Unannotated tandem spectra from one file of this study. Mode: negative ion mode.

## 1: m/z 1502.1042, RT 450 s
131.0559;7
217.7872;8
217.8076;6
221.0353;7
281.2485;14
307.2672;7
480.7386;7
540.9937;7
604.8871;9
687.5449;72
692.9073;9
799.5397;100
1320.6390;10

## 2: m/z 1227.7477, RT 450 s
143.1312;21
221.1539;94
304.7094;24
312.0099;24
491.9601;26
533.2736;27
613.9688;33
797.4175;30
915.6050;52
969.6156;100

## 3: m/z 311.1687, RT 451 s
61.0406;1
91.9513;1
99.0171;1
149.0971;2
237.9992;1
311.1692;100

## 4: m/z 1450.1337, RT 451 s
168.0428;11
687.5464;100

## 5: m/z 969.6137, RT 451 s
69.0445;25
90.9280;27
110.1447;27
141.9455;31
205.1594;35
480.1319;36
533.2752;47
751.4482;100
903.1396;33

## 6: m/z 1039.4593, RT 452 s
78.9583;16
96.9700;15
175.0830;14
198.9171;16
216.9283;41
289.9006;12
300.8669;100
318.8758;75
336.8876;13
385.0220;12
462.5188;11
487.5028;14
511.7953;13
514.4382;14
774.0743;12
879.9578;15

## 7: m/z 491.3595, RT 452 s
60.8880;23
76.0564;24
120.1186;22
255.8881;34
304.8197;24
310.2257;24
355.6673;24
436.0155;31
473.1898;100

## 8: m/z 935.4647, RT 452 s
85.0559;68
96.9697;100
143.0267;76
276.8555;75
552.1340;83
583.5546;80
837.5498;86

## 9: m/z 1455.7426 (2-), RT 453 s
216.9280;48
224.3361;32
462.0818;43
511.9185;48
535.3432;49
799.5479;100
1212.0352;62
1263.3893;51
1535.9218;55
2057.7544;73
2725.6406;56

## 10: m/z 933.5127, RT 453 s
78.9586;5
96.9602;25
152.9955;17
222.9989;5
241.0117;26
253.2168;7
255.2328;24
281.2480;24
283.2640;7
297.0375;4
355.0265;5
458.9954;5
835.5380;100

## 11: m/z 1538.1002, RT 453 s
152.9955;5
184.9521;6
241.0128;11
255.2318;9
262.8987;5
281.2486;21
835.5344;100
885.5385;6
921.3735;6
1130.4136;8

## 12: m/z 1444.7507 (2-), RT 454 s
258.7549;19
360.5445;26
427.5508;21
429.4316;23
503.0070;24
799.5403;100
904.9179;24

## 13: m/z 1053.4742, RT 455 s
241.0126;15
253.2167;6
255.2332;16
281.2480;6
283.2640;17
388.9465;5
581.3105;5
733.8575;4
835.5377;100
857.5161;7

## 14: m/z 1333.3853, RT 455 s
198.9170;14
216.9298;17
254.2659;13
300.8661;49
318.8763;87
336.8867;100
441.8975;12
471.4669;12
476.0161;13
564.6763;13
597.4532;14
706.7891;14
819.9460;15
1147.7441;14

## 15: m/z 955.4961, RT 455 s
78.9586;6
152.9958;10
222.9999;5
241.0124;24
252.0349;5
253.2174;9
255.2328;11
260.9355;6
281.2491;26
283.2642;28
284.0376;6
419.2578;6
662.1092;7
835.5372;100
836.5444;6

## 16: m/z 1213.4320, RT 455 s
96.9696;20
193.8593;5
198.9188;41
216.9286;100
314.9045;10
419.2232;5
596.9519;5
776.2678;5
798.3519;6
828.0455;5

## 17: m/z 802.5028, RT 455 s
78.9587;29
96.9697;100
281.2484;7
282.2520;8
308.2669;8

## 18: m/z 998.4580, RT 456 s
78.9588;27
96.9696;100
176.9363;25
194.9463;26
802.5151;6

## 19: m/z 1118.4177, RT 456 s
78.9587;24
90.8846;5
96.9696;37
194.9473;5
198.9182;48
204.1182;4
216.9288;100
314.9055;8
688.9084;5
802.9741;5
833.3489;5

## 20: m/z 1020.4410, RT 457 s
78.9588;27
96.9695;73
114.9589;6
198.9180;84
213.2482;7
216.9283;100
428.0048;6
536.2523;7
668.4403;8
844.6010;8

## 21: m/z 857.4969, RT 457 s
60.0128;10
72.9166;9
78.9587;15
96.9697;10
104.0453;12
114.1099;11
152.9957;21
166.8783;11
247.2899;13
270.1323;12
281.2478;100
348.8201;12
782.1047;13
792.8035;13
816.0860;15

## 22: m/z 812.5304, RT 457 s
78.9588;33
96.9696;100
281.2477;4

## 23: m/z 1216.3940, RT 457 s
96.9696;16
127.0084;9
175.9982;8
198.9184;35
210.1972;8
216.9282;100
235.0803;8
314.9058;26
385.7167;7
625.9498;9
826.0680;10
826.2167;7
1109.5841;9

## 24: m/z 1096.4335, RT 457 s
78.9589;20
96.9696;100
173.1413;9
176.9361;38
194.9472;40
200.7813;10
359.2625;10
475.3739;10
619.9826;11
688.9569;10
802.5021;37
862.6720;12
909.0660;10

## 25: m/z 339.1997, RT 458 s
67.9361;3
68.9455;3
172.1779;3
200.9226;4
339.2002;100

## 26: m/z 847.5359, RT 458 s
142.0464;14
287.2749;20
305.2485;100
307.2641;88
331.2668;93
333.2796;88
523.9020;14
757.2933;15
763.7658;14
823.0891;15

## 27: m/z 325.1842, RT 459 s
59.9846;1
119.0967;1
183.0120;2
201.2511;1
215.8472;1
325.1847;100

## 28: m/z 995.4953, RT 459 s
78.9587;34
96.9697;100
156.9510;8
176.9348;10
234.2368;7
355.7899;8
444.1883;7
540.8763;7
633.1780;8
657.7740;8
687.5498;13
799.5436;36

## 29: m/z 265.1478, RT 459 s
96.9601;30
265.1480;100

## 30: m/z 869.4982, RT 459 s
96.9600;12
152.9952;4
255.2331;33
305.2489;100
771.5204;51

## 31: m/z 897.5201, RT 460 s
78.9588;30
96.9600;20
96.9697;100
152.9960;5
176.9369;5
250.7349;4
281.2487;47
307.2649;52
336.0979;4
617.4725;4
639.4976;4
687.5503;14
799.5453;39

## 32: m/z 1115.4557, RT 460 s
78.9586;8
80.0849;7
96.9695;34
141.9483;9
198.9180;17
216.9285;100
351.6793;9
428.3552;8
436.4293;10
494.7686;9
550.0624;10

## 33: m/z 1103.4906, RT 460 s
88.0868;6
161.9736;6
165.8657;6
209.8017;6
249.2382;6
283.2638;9
303.2327;8
314.2975;8
462.4144;6
885.5560;100
954.7609;7
958.5831;7

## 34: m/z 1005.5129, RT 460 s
72.9374;19
79.0354;19
91.1073;22
108.0407;20
117.0397;20
131.1295;23
179.8559;26
218.2735;33
283.2649;38
478.3709;26
503.4834;24
530.4551;24
545.4699;27
829.0463;27
841.4918;33
885.5532;100

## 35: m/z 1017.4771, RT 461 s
78.9580;11
96.9697;23
127.9723;12
198.9180;74
216.9284;100

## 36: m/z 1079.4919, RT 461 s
80.9568;7
172.9478;8
241.0135;13
281.2492;10
397.7180;9
579.2903;11
692.2831;10
702.7046;10
861.5564;100
877.3840;12

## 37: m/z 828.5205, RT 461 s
78.9588;36
96.9697;100

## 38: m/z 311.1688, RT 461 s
80.9831;1
108.0906;1
183.0118;1
199.1087;1
311.1689;100

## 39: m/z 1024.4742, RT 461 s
78.9588;30
96.9696;100
176.9361;22
194.9469;22
828.5215;10

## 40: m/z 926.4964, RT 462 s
78.9587;28
96.9696;100
176.9359;21
194.9465;14

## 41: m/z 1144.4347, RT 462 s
96.9695;29
176.9354;10
194.9475;4
198.9179;47
216.9285;100
296.8948;6
314.9074;19

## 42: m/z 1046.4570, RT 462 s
78.9588;21
86.0149;4
96.9696;46
158.9343;4
176.9364;6
198.9177;56
216.9286;100
454.5273;4

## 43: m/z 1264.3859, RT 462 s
91.0426;8
96.9695;10
198.9185;11
216.9282;35
225.8626;7
300.8661;67
318.8771;100
336.8866;65
353.1099;7
496.1854;8
691.1437;8
1118.3395;8

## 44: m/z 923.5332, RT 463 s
66.0947;5
70.0674;7
78.9587;17
96.9696;100
112.9438;7
144.1881;6
176.9375;7
179.0641;7
307.2651;13
330.0516;7
785.3530;8

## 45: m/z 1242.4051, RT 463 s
96.9697;21
159.1977;4
194.9468;4
198.9179;48
216.9283;100
296.8956;4
314.9067;27
325.3417;4

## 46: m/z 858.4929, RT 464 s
78.9588;21
96.9698;4
152.9961;46
255.2332;100
281.2476;38
283.2652;5
391.2261;34
409.2361;16
417.2421;4
437.2780;5
574.9330;4
673.4847;61
687.1194;5
760.5197;19

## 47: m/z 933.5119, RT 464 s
96.9601;34
152.9956;9
223.0016;5
241.0115;27
253.2175;39
283.2644;39
419.2597;8
581.3083;6
835.5392;100

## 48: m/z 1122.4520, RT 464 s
78.9587;28
96.9696;100
135.1637;4
176.9364;35
194.9467;54
199.9668;5
264.2843;6
357.2507;5
496.7780;5
500.7611;5
588.9164;5
828.5207;34
972.0325;5
1018.2562;7

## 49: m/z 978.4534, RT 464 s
72.8759;10
78.9587;18
152.9958;49
255.2331;91
281.2484;22
360.1168;12
391.2252;46
673.4799;50
760.5143;52
782.4969;100

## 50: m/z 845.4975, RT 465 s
96.9602;8
152.9960;7
255.2332;35
281.2490;100
747.5215;43

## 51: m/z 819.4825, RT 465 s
152.9967;4
204.1400;4
255.2076;6
255.2332;100
646.9253;4
721.5025;61

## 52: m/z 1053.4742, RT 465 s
159.1505;7
220.2748;7
241.0122;14
253.2172;16
283.2649;26
286.7166;6
738.2319;7
835.5364;100
943.4120;8

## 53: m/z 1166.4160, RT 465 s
96.9698;16
125.1205;10
172.1156;10
172.7898;9
195.0346;11
198.9186;19
216.9283;52
300.8658;100
318.8767;96
336.8886;68
406.9789;10
409.3567;11
510.3174;14
536.7395;11
1161.9175;11

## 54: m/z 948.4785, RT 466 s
78.9586;36
96.9697;100
152.8358;8
198.9185;89
216.9289;60
272.1236;7
410.1673;8
433.9854;11

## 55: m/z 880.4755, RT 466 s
96.9697;39
139.0661;22
152.9956;100
214.8945;24
232.9315;24
255.2329;90
283.2647;24
370.2802;24
370.8815;26
391.2249;41
513.9832;28
599.8271;34
673.4788;38
760.5159;39
782.5036;41

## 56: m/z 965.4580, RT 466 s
255.2331;32
281.2488;100
747.5205;76
867.4740;5
891.6747;4

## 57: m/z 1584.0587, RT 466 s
241.0112;6
253.2175;18
283.2647;24
835.5369;100
893.7652;4
1508.8881;4

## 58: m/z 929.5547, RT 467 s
78.9587;50
86.0708;10
91.0276;11
96.9697;48
145.0230;12
152.9959;49
171.0060;100
219.9145;10
281.2480;28
283.2642;44
551.0298;12
929.5589;17

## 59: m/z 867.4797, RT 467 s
152.9964;6
255.2337;40
281.2489;100
747.5226;53

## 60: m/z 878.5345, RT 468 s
78.9587;27
96.9696;100

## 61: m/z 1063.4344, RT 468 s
90.9734;5
105.0352;5
160.9617;5
174.2050;5
177.0377;4
255.2332;25
281.2486;77
299.8925;5
747.5190;100
867.4847;30

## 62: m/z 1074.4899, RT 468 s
78.9587;30
96.9696;100
176.9360;16
194.9464;17
253.7168;5
325.1833;7
521.0992;4
537.2224;5
693.0555;5
782.2727;5
878.5291;5

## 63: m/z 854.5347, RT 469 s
78.9587;31
96.9696;100

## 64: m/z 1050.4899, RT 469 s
78.9589;35
96.9696;100
176.9360;24
194.9467;29
854.5297;19

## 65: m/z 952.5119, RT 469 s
78.9588;28
96.9697;100
176.9358;15
194.9459;12

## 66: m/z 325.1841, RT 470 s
110.0395;1
183.0130;1
186.2417;1
190.2427;1
325.1848;100

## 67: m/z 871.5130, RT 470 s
96.9601;7
152.9962;6
281.2488;100
773.5355;39

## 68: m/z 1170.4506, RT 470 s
96.9696;43
176.9359;6
198.9178;51
216.9288;100
314.9053;18
811.3433;5
947.3711;6

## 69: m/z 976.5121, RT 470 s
78.9587;38
96.9696;100
155.8461;8
176.9364;14
245.2036;8
428.7039;9
559.4957;10
576.9007;8
608.1489;8
793.2048;10

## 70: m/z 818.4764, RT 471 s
301.2185;100
376.0707;11
436.2881;13
515.8146;13
537.6764;13
588.1664;11
660.3715;13
720.5002;39

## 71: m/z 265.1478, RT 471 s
96.9602;28
265.1481;100

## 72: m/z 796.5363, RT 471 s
78.9588;28
96.9605;14
96.9696;100

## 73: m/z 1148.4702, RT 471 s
96.9696;100
176.9363;34
194.9461;37
195.0228;8
536.1133;8
598.3341;9
716.4086;9
854.5346;28
965.4589;9

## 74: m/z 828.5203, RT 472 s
78.9588;30
96.9696;100

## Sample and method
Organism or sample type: Homo sapiens
Instrument: Thermo Q Exactive Orbitrap
Study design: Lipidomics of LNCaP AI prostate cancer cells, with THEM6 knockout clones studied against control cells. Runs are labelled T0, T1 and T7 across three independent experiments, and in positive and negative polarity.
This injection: method: negative polarity, reversed-phase C18; extract: butanol-methanol (1:1); strain: LNCaP AI; material: LNCaP AI cells; chromatography: Reversed phase; Acquity CSH C18 (100 x 2.1mm, 1.7um)
Dataset: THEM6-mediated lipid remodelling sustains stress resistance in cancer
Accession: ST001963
